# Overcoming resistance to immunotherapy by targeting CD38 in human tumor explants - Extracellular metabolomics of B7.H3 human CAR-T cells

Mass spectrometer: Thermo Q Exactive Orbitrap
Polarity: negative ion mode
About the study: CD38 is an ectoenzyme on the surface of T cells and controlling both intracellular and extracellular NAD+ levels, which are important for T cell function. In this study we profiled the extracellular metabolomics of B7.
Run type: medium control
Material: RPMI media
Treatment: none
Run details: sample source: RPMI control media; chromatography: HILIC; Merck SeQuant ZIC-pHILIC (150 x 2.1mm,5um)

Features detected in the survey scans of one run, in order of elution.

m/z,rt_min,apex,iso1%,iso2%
257.033,9.76,9.4e5,-,-
278.000,9.76,9.4e5,-,-
382.100,9.76,8.9e5,16,-
190.035,9.76,8.2e5,-,-
215.019,9.76,8.0e5,-,-
285.986,9.76,6.2e5,-,-
248.041,9.76,5.2e5,-,-
349.078,9.76,5.1e5,-,-
427.035,9.76,5.0e5,-,-
234.062,9.76,4.8e5,-,-
144.015,9.76,4.7e5,-,-
72.009,9.76,4.3e5,-,-
208.009,9.76,4.2e5,-,-
144.028,9.76,3.9e5,-,-
211.025,9.76,3.3e5,-,-
278.051,9.76,3.2e5,-,-
176.056,9.76,3.2e5,-,-
332.976,9.76,3.1e5,-,-
148.061,9.76,3.0e5,-,-
248.077,9.76,3.0e5,-,-
278.068,9.76,2.9e5,-,-
289.067,9.76,2.9e5,-,-
170.997,9.76,2.7e5,-,-
183.030,9.76,2.6e5,-,-
248.058,9.76,2.5e5,-,-
246.042,9.78,2.0e6,-,-
203.019,9.78,1.5e6,-,-
108.042,9.78,1.4e6,-,-
201.040,9.78,1.2e6,-,-
391.088,9.78,1.1e6,19,-
304.048,9.78,9.0e5,-,-
273.070,9.78,8.1e5,-,-
77.028,9.78,6.5e5,-,-
314.965,9.78,5.9e5,-,-
320.061,9.78,5.3e5,-,-
159.041,9.78,4.6e5,-,-
200.056,9.78,4.4e5,-,-
245.046,9.78,4.3e5,-,-
255.062,9.78,3.9e5,-,-
266.998,9.78,3.7e5,-,-
